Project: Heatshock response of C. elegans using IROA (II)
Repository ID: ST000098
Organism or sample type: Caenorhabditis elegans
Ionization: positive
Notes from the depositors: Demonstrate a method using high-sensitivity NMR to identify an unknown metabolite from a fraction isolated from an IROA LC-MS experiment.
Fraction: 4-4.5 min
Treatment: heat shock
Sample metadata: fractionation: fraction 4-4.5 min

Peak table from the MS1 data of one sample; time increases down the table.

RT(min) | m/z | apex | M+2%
1.06 | 153.1411 | 1.5e6 | -
1.06 | 150.0857 | 1.4e6 | -
1.06 | 174.0954 | 1.2e6 | -
1.06 | 179.0001 | 1.1e6 | -
1.06 | 166.0896 | 1.0e6 | -
1.06 | 190.0782 | 5.3e5 | -
1.06 | 145.0689 | 5.0e5 | -
1.07 | 198.1262 | 4.9e6 | -
1.07 | 146.1176 | 4.7e6 | -
1.07 | 197.1228 | 2.9e6 | -
1.07 | 180.1156 | 2.0e6 | -
1.07 | 147.1209 | 1.6e6 | -
1.07 | 193.1095 | 1.2e6 | -
1.07 | 179.1122 | 1.0e6 | -
1.07 | 152.1377 | 8.5e5 | -
1.07 | 213.0846 | 7.6e5 | -
1.07 | 142.9620 | 7.3e5 | -
1.07 | 184.0581 | 5.2e5 | -
1.07 | 192.1060 | 3.1e6 | -
1.07 | 88.0232 | 1.9e6 | -
1.07 | 196.1195 | 1.4e6 | -
1.07 | 187.9641 | 6.0e5 | -
1.08 | 130.0863 | 2.2e6 | -
1.08 | 122.0713 | 2.0e6 | -
1.08 | 136.0338 | 7.8e5 | -
1.08 | 180.9898 | 5.6e5 | -
1.08 | 134.0271 | 2.7e6 | -
1.08 | 137.0372 | 2.2e6 | -
1.08 | 186.9810 | 1.2e6 | -
1.08 | 202.0160 | 9.9e5 | -
1.08 | 144.0478 | 6.3e5 | -
1.09 | 90.0914 | 3.2e6 | -
1.09 | 143.9591 | 9.3e5 | -
1.09 | 135.0304 | 6.8e5 | -
1.09 | 90.9477 | 5.4e5 | -
1.09 | 178.1059 | 3.7e6 | -
1.09 | 167.9634 | 1.4e6 | -
1.09 | 126.9368 | 7.4e5 | -
1.09 | 221.0333 | 5.5e5 | -
1.10 | 137.0809 | 4.6e6 | -
1.10 | 119.0703 | 1.1e6 | -
1.10 | 101.0598 | 7.7e5 | -
1.10 | 154.1074 | 5.6e5 | -
1.11 | 159.0628 | 4.8e6 | -
1.11 | 173.0893 | 3.5e6 | -
1.11 | 177.0997 | 3.0e6 | -
1.11 | 145.0172 | 1.3e6 | -
1.11 | 160.9895 | 1.1e6 | -
1.11 | 176.0963 | 1.0e6 | -
1.11 | 182.1388 | 9.2e5 | -
1.11 | 150.1125 | 8.5e5 | -
1.11 | 177.1027 | 8.1e5 | -
1.11 | 169.9603 | 8.1e5 | -
1.11 | 153.9486 | 7.8e5 | -
1.11 | 97.9914 | 7.1e5 | -
1.11 | 271.9164 | 5.6e5 | -
1.11 | 113.9638 | 4.7e6 | -
1.11 | 172.0829 | 3.3e6 | -
1.11 | 149.9529 | 2.1e6 | -
1.11 | 144.9474 | 1.4e6 | -
1.11 | 151.9497 | 1.2e6 | -
1.11 | 131.9743 | 1.1e6 | -
1.11 | 127.0727 | 8.6e5 | -
1.11 | 134.9579 | 6.8e5 | -
1.11 | 116.9474 | 6.7e5 | -
1.11 | 186.0438 | 6.0e5 | -
1.11 | 172.9772 | 5.7e5 | -
1.11 | 136.0758 | 5.3e5 | -
1.12 | 144.1020 | 2.4e6 | -
1.12 | 248.9005 | 9.3e5 | -
1.12 | 146.9443 | 8.0e5 | 66
1.12 | 139.9633 | 1.4e6 | -
1.12 | 143.0816 | 6.6e5 | -
1.13 | 157.9739 | 1.0e6 | -
1.13 | 163.9650 | 6.3e5 | -
1.13 | 155.0539 | 2.1e6 | -
1.13 | 135.1016 | 9.0e5 | -
1.13 | 127.0754 | 5.2e5 | -
1.14 | 204.1537 | 6.7e5 | -
1.15 | 203.1503 | 1.7e6 | -
1.15 | 210.1737 | 7.0e5 | -
1.15 | 116.0819 | 9.9e5 | -
1.15 | 201.0154 | 7.0e5 | -
1.16 | 211.1771 | 1.1e6 | -
1.17 | 97.0285 | 8.7e5 | -
1.17 | 230.0958 | 7.9e5 | -
1.17 | 198.0972 | 7.6e5 | -
1.17 | 289.0917 | 5.9e5 | -
1.18 | 211.5521 | 4.8e6 | -
1.18 | 200.0442 | 4.7e6 | -
1.18 | 191.0388 | 2.8e6 | -
1.18 | 127.0390 | 2.8e6 | -
1.18 | 145.0496 | 2.6e6 | -
1.18 | 427.0761 | 2.3e6 | -
1.18 | 85.0284 | 1.7e6 | -
1.18 | 443.0484 | 1.6e6 | 10
1.18 | 325.1129 | 1.5e6 | -
1.18 | 219.5383 | 1.3e6 | -
1.18 | 381.0795 | 1.1e6 | -
1.18 | 362.0970 | 1.1e6 | -
1.18 | 396.0350 | 9.6e5 | -
1.18 | 180.0867 | 9.2e5 | -
1.18 | 199.0251 | 6.8e5 | -
1.18 | 163.0600 | 6.0e5 | -
1.18 | 275.9927 | 5.1e5 | -
1.18 | 397.0429 | 5.0e5 | -
1.18 | 220.0393 | 1.0e6 | -
1.18 | 388.1813 | 6.4e5 | -
1.19 | 99.0441 | 5.3e5 | -
1.20 | 207.1451 | 1.0e6 | -
1.20 | 206.1386 | 5.0e5 | -
1.23 | 189.1235 | 5.9e5 | -
1.23 | 200.9723 | 9.0e5 | -
1.24 | 228.0960 | 2.2e6 | -
1.24 | 163.0278 | 1.4e6 | -
1.24 | 196.0029 | 7.6e5 | -
1.24 | 152.0819 | 5.7e5 | -
1.25 | 121.1223 | 3.2e6 | -
1.25 | 227.0927 | 1.5e6 | -
1.25 | 115.0882 | 1.4e6 | -
1.25 | 110.0713 | 1.4e6 | -
1.25 | 221.0725 | 1.1e6 | -
1.25 | 150.1252 | 1.0e6 | -
1.25 | 207.1110 | 9.6e5 | -
1.25 | 156.0768 | 7.9e5 | -
1.25 | 220.0692 | 3.0e6 | -
1.25 | 145.1084 | 2.3e6 | -
1.25 | 202.1008 | 7.9e5 | -
1.25 | 180.0768 | 5.8e5 | -
1.25 | 146.1118 | 5.5e5 | -
1.26 | 203.1041 | 4.8e6 | -
1.26 | 103.1118 | 1.5e6 | -
1.26 | 162.0969 | 6.2e5 | -
1.26 | 226.0893 | 6.1e5 | -
1.26 | 201.1122 | 5.7e5 | -
1.27 | 140.1569 | 7.0e5 | -
1.27 | 157.0108 | 5.7e5 | -
1.27 | 139.1534 | 4.9e5 | -
1.28 | 134.1367 | 1.3e6 | -
1.28 | 136.1435 | 9.8e5 | -
1.28 | 135.1314 | 5.0e6 | -
1.28 | 114.0914 | 3.6e6 | 13
1.28 | 133.1247 | 3.6e6 | -
1.28 | 137.1381 | 3.0e6 | -
1.28 | 132.1213 | 2.6e6 | -
1.28 | 136.1348 | 1.9e6 | -
1.28 | 134.1280 | 1.9e6 | -
1.28 | 138.1502 | 1.3e6 | -
1.28 | 218.9812 | 8.1e5 | -
1.28 | 118.1048 | 6.0e5 | -
1.28 | 134.0812 | 5.2e5 | -
1.29 | 184.0824 | 4.8e5 | -
1.30 | 134.1176 | 1.6e6 | -
1.30 | 185.0857 | 1.4e6 | -
1.30 | 180.0689 | 1.6e6 | -
1.30 | 129.1023 | 1.2e6 | -
1.30 | 136.0757 | 4.9e5 | -
1.30 | 181.0723 | 4.9e5 | -
1.31 | 117.1103 | 1.1e6 | -
1.32 | 236.1492 | 5.4e5 | -
1.34 | 311.1445 | 6.3e5 | -
1.35 | 309.1379 | 1.0e6 | -
1.38 | 86.0932 | 6.2e5 | -
1.39 | 107.0409 | 1.1e6 | -
1.39 | 214.9176 | 5.5e5 | -
1.40 | 109.1208 | 1.0e6 | -
1.40 | 91.1101 | 6.6e5 | -
1.40 | 79.0212 | 1.4e6 | -
1.40 | 104.1040 | 1.2e6 | -
1.40 | 86.0933 | 8.5e5 | -
1.40 | 120.0927 | 6.2e5 | -
1.40 | 136.0757 | 4.7e5 | -
1.43 | 76.0943 | 3.4e6 | -
1.43 | 72.0809 | 2.8e6 | -
1.43 | 217.0683 | 1.3e6 | -
1.43 | 212.1129 | 6.2e5 | -
1.43 | 223.0885 | 6.2e5 | -
1.43 | 73.0842 | 5.1e5 | -
1.43 | 222.0850 | 5.1e5 | -
1.44 | 75.0909 | 6.8e5 | -
1.46 | 173.0784 | 1.5e6 | -
1.46 | 115.0754 | 9.0e5 | -
1.46 | 162.0761 | 7.4e5 | -
1.46 | 179.0986 | 7.0e5 | -
1.46 | 203.2231 | 6.1e5 | -
1.46 | 178.0952 | 4.7e5 | -
1.49 | 232.9281 | 8.9e5 | -
1.50 | 170.9578 | 6.6e5 | -
1.50 | 90.9767 | 6.0e5 | -
1.52 | 178.1438 | 8.2e5 | -
1.52 | 220.9345 | 6.2e5 | -
1.52 | 111.0553 | 5.4e5 | -
1.53 | 158.0812 | 6.6e5 | -
1.54 | 152.9472 | 1.4e6 | -
1.54 | 130.0863 | 8.8e5 | -
1.55 | 219.0975 | 4.9e5 | -
1.56 | 104.0706 | 1.7e6 | 9
1.56 | 144.1021 | 7.7e5 | -
1.56 | 189.0734 | 6.0e5 | -
1.57 | 160.1332 | 3.9e6 | -
1.59 | 134.0812 | 4.4e6 | -
1.59 | 193.0021 | 4.7e6 | -
1.59 | 156.0631 | 2.7e6 | -
1.59 | 103.5205 | 1.7e6 | -
1.59 | 106.0232 | 1.1e6 | -
1.59 | 212.9458 | 8.5e5 | -
1.59 | 188.0231 | 7.9e5 | -
1.59 | 146.9965 | 7.5e5 | -
1.59 | 152.0020 | 6.5e5 | -
1.59 | 88.0394 | 5.5e5 | -
1.59 | 159.0139 | 5.4e5 | -
1.60 | 135.0029 | 3.3e6 | -
1.60 | 233.9821 | 2.9e6 | -
1.60 | 128.9508 | 2.1e6 | -
1.60 | 119.0178 | 1.4e6 | -
1.60 | 153.0139 | 1.3e6 | -
1.60 | 230.9825 | 1.3e6 | -
1.60 | 196.9734 | 1.2e6 | -
1.60 | 190.9637 | 1.0e6 | -
1.60 | 170.0125 | 9.1e5 | -
1.60 | 94.5152 | 8.7e5 | -
1.60 | 130.5258 | 8.0e5 | -
1.60 | 146.9614 | 7.8e5 | -
1.60 | 177.0245 | 7.0e5 | -
1.60 | 165.0071 | 6.2e5 | -
1.60 | 214.9839 | 5.5e5 | -
1.60 | 128.9859 | 5.4e5 | -
1.60 | 179.9716 | 5.4e5 | -
1.60 | 207.9665 | 2.6e6 | -
1.60 | 115.0285 | 1.4e6 | -
1.60 | 216.0180 | 1.1e6 | -
1.60 | 189.9559 | 7.8e5 | -
1.60 | 176.0299 | 6.6e5 | -
1.60 | 250.0134 | 5.8e5 | -
1.61 | 185.0644 | 7.6e5 | -
1.61 | 145.0972 | 5.8e5 | -
1.61 | 123.0805 | 5.3e5 | -
1.61 | 149.1107 | 5.5e5 | -
1.62 | 191.0844 | 7.0e5 | -
1.63 | 156.0976 | 9.5e5 | -
1.64 | 150.0775 | 1.1e6 | -
1.65 | 91.0276 | 6.8e5 | -
1.65 | 196.0969 | 5.5e5 | -
1.65 | 191.1301 | 5.4e5 | -
1.65 | 196.1470 | 1.0e6 | -
1.65 | 195.1436 | 6.6e5 | -
1.65 | 207.1407 | 5.0e5 | -
1.66 | 201.1205 | 1.0e6 | -
1.66 | 208.1441 | 8.9e5 | -
1.66 | 189.1234 | 2.8e6 | -
1.66 | 197.1502 | 1.8e6 | -
1.67 | 190.1267 | 1.2e6 | -
1.67 | 93.0154 | 5.2e5 | -
1.67 | 100.0414 | 4.8e5 | -
1.67 | 192.1595 | 3.6e6 | -
1.68 | 88.0232 | 2.2e6 | -
1.68 | 128.0193 | 1.8e6 | -
1.68 | 185.9850 | 8.7e5 | -
1.68 | 133.1133 | 6.4e5 | -
1.68 | 70.0127 | 3.6e6 | -
1.69 | 132.1101 | 2.8e6 | -
1.69 | 137.1269 | 1.6e6 | -
1.69 | 133.1134 | 7.9e5 | -
1.70 | 81.5206 | 2.3e6 | -
1.70 | 128.0819 | 6.6e5 | -
1.70 | 116.1004 | 5.1e5 | -
1.71 | 131.1009 | 5.2e6 | 22
1.71 | 134.1110 | 3.7e6 | 4
1.71 | 112.0870 | 2.1e6 | -
1.71 | 117.1038 | 1.4e6 | -
1.71 | 70.0653 | 6.8e5 | -
1.71 | 74.0786 | 6.2e5 | -
1.71 | 113.0903 | 5.7e5 | -
1.71 | 127.0753 | 5.2e5 | -
1.72 | 201.0083 | 3.8e6 | -
1.72 | 177.9923 | 1.5e6 | -
1.72 | 152.0567 | 4.8e6 | -
1.72 | 137.0652 | 2.4e6 | -
1.72 | 140.0752 | 2.2e6 | -
1.72 | 139.0719 | 5.0e5 | -
1.73 | 124.0150 | 7.9e5 | -
1.74 | 124.0394 | 1.2e6 | -
1.74 | 156.0701 | 3.3e6 | -
1.74 | 179.0554 | 2.4e6 | -
1.74 | 202.1313 | 6.1e5 | -
1.75 | 153.0601 | 3.1e6 | 17
1.75 | 174.0387 | 2.5e6 | -
1.75 | 178.0521 | 7.5e5 | -
1.75 | 146.0924 | 1.9e6 | -
1.75 | 175.0420 | 7.3e5 | -
1.77 | 150.0584 | 3.6e6 | -
1.77 | 154.0717 | 1.4e6 | -
1.77 | 122.0193 | 1.3e6 | -
1.77 | 151.0617 | 9.7e5 | -
1.77 | 133.0318 | 5.5e5 | -
1.77 | 155.0751 | 3.6e6 | -
1.77 | 169.0859 | 7.4e5 | -
1.77 | 138.0486 | 4.8e5 | -
1.78 | 129.0561 | 5.7e6 | -
1.78 | 128.0527 | 1.3e6 | -
1.80 | 248.9005 | 7.1e5 | -
1.80 | 84.0782 | 5.7e5 | -
1.82 | 85.0648 | 5.3e5 | -
1.82 | 143.0679 | 1.0e6 | -
1.83 | 171.9918 | 1.4e6 | -
1.83 | 143.1179 | 7.0e5 | -
1.84 | 225.1563 | 5.3e5 | -
1.85 | 217.1296 | 1.0e6 | -
1.85 | 213.1532 | 1.1e6 | -
1.85 | 212.1499 | 8.4e5 | -
1.86 | 204.1231 | 2.2e6 | -
1.86 | 211.1466 | 6.3e5 | -
1.86 | 79.5196 | 5.1e5 | -
1.87 | 205.1264 | 7.1e5 | -
1.88 | 102.0339 | 1.4e6 | -
1.88 | 129.1022 | 2.0e6 | -
1.90 | 131.0339 | 6.2e5 | -
1.90 | 171.0264 | 5.8e5 | -
1.93 | 133.1051 | 1.8e6 | -
1.93 | 138.1219 | 7.0e5 | -
1.95 | 134.0997 | 3.4e6 | -
1.95 | 138.0662 | 2.8e6 | -
1.96 | 131.0897 | 5.2e6 | 27
2.00 | 356.0972 | 5.6e5 | -
2.01 | 358.1039 | 2.4e6 | -
2.01 | 357.1006 | 1.4e6 | -
2.01 | 214.0256 | 5.4e5 | -
2.01 | 348.0704 | 3.6e6 | -
2.01 | 349.0739 | 1.9e6 | -
2.01 | 350.0772 | 7.4e5 | -
2.02 | 203.1391 | 5.1e5 | -
2.04 | 127.0688 | 1.8e6 | -
2.05 | 124.0587 | 5.1e6 | 9
2.06 | 103.1051 | 5.4e5 | -
2.07 | 145.1335 | 2.5e6 | -
2.07 | 81.5206 | 2.1e6 | -
2.07 | 150.1503 | 1.4e6 | -
2.07 | 149.1470 | 1.2e6 | -
2.07 | 152.1570 | 9.9e5 | -
2.07 | 147.1402 | 7.6e5 | -
2.08 | 146.1369 | 8.6e5 | -
2.08 | 148.1436 | 8.0e5 | -
2.08 | 151.1537 | 6.4e5 | -
2.09 | 145.0704 | 4.0e6 | -
2.09 | 144.0671 | 1.3e6 | -
2.09 | 140.0536 | 2.2e6 | -
2.12 | 166.0863 | 7.8e5 | -
2.13 | 175.1163 | 6.7e5 | -
2.20 | 171.1239 | 6.6e5 | -
2.20 | 188.1282 | 4.0e6 | -
2.24 | 174.0524 | 1.7e6 | -
2.24 | 191.0228 | 8.0e5 | -
2.25 | 107.0703 | 2.7e6 | -
2.25 | 124.0969 | 2.6e6 | -
2.25 | 152.1282 | 9.0e5 | -
2.25 | 173.0491 | 5.0e5 | -
2.25 | 205.9873 | 4.8e5 | -
2.25 | 169.0356 | 1.4e6 | -
2.25 | 172.1332 | 9.8e5 | -
2.25 | 89.0597 | 8.7e5 | -
2.31 | 84.0895 | 5.8e5 | -
2.31 | 89.0710 | 5.0e5 | -
2.32 | 232.0128 | 5.5e5 | -
2.33 | 135.0667 | 1.7e6 | -
2.33 | 152.0318 | 1.6e6 | -
2.33 | 134.0633 | 9.6e5 | -
2.33 | 128.0706 | 1.0e6 | -
2.33 | 229.9746 | 6.0e5 | -
2.33 | 134.5339 | 5.3e5 | -
2.34 | 214.0023 | 7.1e5 | -
2.35 | 163.1262 | 5.0e5 | -
2.37 | 159.1128 | 6.9e5 | -
2.40 | 187.1204 | 2.5e6 | -
2.40 | 186.1170 | 8.0e5 | -
2.40 | 87.0441 | 4.9e5 | -
2.40 | 164.0445 | 3.4e6 | -
2.40 | 140.0559 | 9.6e5 | -
2.41 | 141.0592 | 4.7e6 | 16
2.41 | 138.0493 | 4.0e6 | -
2.41 | 159.0278 | 3.2e6 | 7
2.41 | 163.0412 | 1.2e6 | -
2.41 | 160.0311 | 9.1e5 | -
2.41 | 183.1071 | 6.7e5 | -
2.41 | 182.1037 | 2.1e6 | -
2.44 | 145.0972 | 5.2e5 | -
2.50 | 290.1346 | 1.1e6 | -
2.50 | 300.1682 | 6.6e5 | -
2.50 | 291.1379 | 5.9e5 | -
2.50 | 301.1715 | 5.1e5 | -
2.50 | 299.1648 | 5.0e5 | -
2.53 | 158.9614 | 5.6e6 | -
2.53 | 135.9454 | 5.4e6 | -
2.53 | 232.9281 | 1.1e6 | -
2.57 | 170.9577 | 7.9e5 | -
2.58 | 124.0870 | 5.6e5 | -
2.61 | 282.9048 | 4.8e5 | -
2.61 | 135.9454 | 5.2e6 | -
2.63 | 220.9345 | 8.2e5 | -
2.64 | 158.1540 | 2.0e6 | -
2.66 | 214.9175 | 5.8e5 | -
